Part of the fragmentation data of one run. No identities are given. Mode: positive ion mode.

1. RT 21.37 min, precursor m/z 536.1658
503.107:2 415.037:23 359.029:10 344.976:10 300.062:5 299.062:100 281.051:11 239.095:9 223.064:5 221.085:2 167.056:22 149.045:8 91.058:5

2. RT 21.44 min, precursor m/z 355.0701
355.070:35 320.113:3 303.020:10 302.101:4 286.009:3 285.010:24 272.092:8 268.979:5 260.092:11 249.185:4 205.068:100 199.073:4 194.081:5 173.021:4 117.091:3 103.076:17 91.058:32 73.048:5

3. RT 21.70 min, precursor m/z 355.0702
355.070:66 320.113:5 303.020:18 302.102:6 285.010:47 272.092:9 268.978:10 260.092:11 257.248:5 249.185:15 205.068:100 199.073:9 194.081:8 173.021:5 103.076:36 91.058:66 73.048:13 59.050:5

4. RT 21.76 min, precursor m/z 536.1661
416.038:3 415.037:25 359.028:12 344.976:9 300.062:8 299.062:100 297.083:2 281.051:10 239.095:8 223.064:6 167.056:23 149.045:8 91.058:5

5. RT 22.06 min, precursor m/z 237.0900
237.087:9 220.060:2 195.085:4 194.081:100 193.097:7 177.992:3 177.074:7 176.071:71 159.065:3 89.060:2

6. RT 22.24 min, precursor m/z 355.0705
355.070:100 308.900:3 303.021:23 285.010:64 272.092:8 268.978:10 260.092:11 249.185:13 205.068:24 199.073:10 179.070:6 151.039:6 103.076:51 91.058:73 87.045:4 83.086:4 73.048:15 59.050:8

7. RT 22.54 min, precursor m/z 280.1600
167.034:3 150.027:12 149.023:100 57.071:11

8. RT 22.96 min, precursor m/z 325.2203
205.086:5 175.058:12 167.034:4 150.027:12 149.023:100 141.055:4 97.102:3 85.102:2 83.086:2 74.097:2 71.086:2 57.071:15

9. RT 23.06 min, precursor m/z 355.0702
355.070:100 308.900:7 303.020:27 285.010:78 268.978:9 260.092:8 257.247:4 199.073:16 179.070:3 157.050:4 151.039:8 117.091:3 103.076:57 101.096:4 91.058:87 73.048:20 59.050:10 57.071:3

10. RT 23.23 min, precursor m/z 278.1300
261.076:4 233.081:7 203.091:4 185.045:2 167.034:2 158.053:11 157.050:100 149.023:61 139.039:3 133.050:4 129.018:3 95.050:2 57.071:7

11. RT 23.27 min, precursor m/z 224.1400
224.139:6 208.116:5 207.113:100 200.972:3 178.058:5 177.055:23 150.027:7 149.023:45

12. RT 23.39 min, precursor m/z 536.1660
503.108:2 416.038:3 415.037:25 359.028:11 344.977:9 300.061:6 299.062:100 281.051:11 277.071:2 239.095:9 223.064:5 221.084:3 167.055:22 149.045:7 91.058:5

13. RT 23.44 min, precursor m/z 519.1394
415.037:14 359.028:15 344.976:20 300.062:6 299.062:100 281.051:11 246.122:8 239.095:9 225.043:2 223.064:6 167.055:35 149.045:11 91.058:15 73.048:3

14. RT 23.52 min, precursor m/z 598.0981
476.041:28 458.029:46 416.019:20 415.011:21 399.016:9 390.003:100 388.024:16 373.001:10 371.992:21 364.024:18 345.026:12 344.018:27 327.016:16 282.990:12 281.982:28 265.987:13 263.972:32 151.039:38

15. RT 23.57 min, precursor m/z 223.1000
207.113:41 195.102:3 178.058:2 177.055:58 150.027:3 149.023:100

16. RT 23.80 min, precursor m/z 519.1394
415.036:12 359.028:14 344.976:18 300.062:5 299.062:100 281.051:11 246.121:3 239.095:8 225.043:3 223.063:6 221.084:2 167.055:32 149.045:9 91.058:13 73.048:3

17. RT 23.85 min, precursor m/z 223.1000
207.113:43 200.972:2 195.102:2 178.058:2 177.055:63 150.027:3 149.023:100

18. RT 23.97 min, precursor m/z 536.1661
503.109:2 416.038:2 415.037:26 359.028:12 344.977:9 300.061:5 299.062:100 283.058:2 281.051:11 277.071:3 239.095:8 225.043:2 223.064:5 167.056:23 149.045:9 91.058:6

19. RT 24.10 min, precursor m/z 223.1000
223.096:2 207.113:53 200.972:3 195.102:3 178.058:2 177.055:62 150.027:3 149.023:100

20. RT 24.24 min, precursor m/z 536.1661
503.107:2 416.036:4 415.037:24 359.029:12 344.977:10 300.062:8 299.062:100 281.051:11 277.071:3 239.095:10 223.064:5 221.084:3 167.056:30 149.045:10 91.058:6 87.045:3

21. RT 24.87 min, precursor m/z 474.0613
428.056:34 413.032:56 402.040:14 400.062:12 398.044:45 385.037:40 370.050:25 314.008:21 295.998:75 278.995:33 275.056:12 268.002:13 265.987:23 264.008:18 259.060:55 252.008:100 251.000:25 179.070:69

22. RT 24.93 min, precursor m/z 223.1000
207.113:37 177.055:58 150.027:2 149.023:100

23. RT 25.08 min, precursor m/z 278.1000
261.076:23 233.081:37 203.091:4 185.045:2 158.053:11 157.050:100 149.023:37 133.050:4 129.018:3 57.071:4

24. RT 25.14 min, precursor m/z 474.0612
428.055:32 413.032:56 402.040:16 399.053:16 398.045:37 385.037:34 370.050:28 314.009:23 297.006:15 295.998:76 278.995:32 277.987:14 265.987:19 264.008:16 259.060:35 252.008:100 251.000:21 179.070:58

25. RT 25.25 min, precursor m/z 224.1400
224.139:6 208.116:5 207.113:100 200.973:4 179.118:2 179.070:3 178.058:8 177.055:35 165.055:2 150.027:11 149.023:69 105.034:2

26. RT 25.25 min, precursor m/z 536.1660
433.047:2 416.038:3 415.037:23 359.029:10 344.977:9 300.062:7 299.062:100 281.051:11 277.071:5 239.095:9 223.064:6 221.084:3 179.070:5 167.056:24 149.045:10 91.058:7

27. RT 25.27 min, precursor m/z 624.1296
447.070:8 446.066:100 429.063:11 428.055:7 416.056:10 413.031:4 401.031:6 399.053:23 398.044:7 294.990:4 270.018:15 268.003:5 266.995:13 252.008:68 251.000:7 242.024:5 179.070:9 87.045:4

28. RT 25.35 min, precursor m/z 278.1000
261.076:26 233.081:42 203.091:4 158.053:11 157.050:100 149.023:24 133.050:4 129.018:3 57.071:3

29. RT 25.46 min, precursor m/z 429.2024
429.202:78 413.087:8 400.056:11 399.052:100 359.028:8 290.162:85 289.155:5 253.016:4 251.000:12 235.005:17 219.063:5 208.953:8 179.070:10 169.134:16 168.126:63 167.118:13 100.076:17 98.985:15

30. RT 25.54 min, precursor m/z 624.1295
447.068:6 446.066:100 429.063:11 428.055:6 416.056:9 413.032:5 401.031:7 400.060:4 399.053:23 398.045:9 294.990:4 270.019:13 268.003:5 266.995:11 252.008:66 251.000:5 242.024:5 179.070:7

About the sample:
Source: Aspergillus nidulans
Acquired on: Q Exactive
Preparation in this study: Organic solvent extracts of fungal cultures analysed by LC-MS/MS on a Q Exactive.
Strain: FGSC A4
Genotype: rpdA knockdown
Extract: organic solvent extract
Data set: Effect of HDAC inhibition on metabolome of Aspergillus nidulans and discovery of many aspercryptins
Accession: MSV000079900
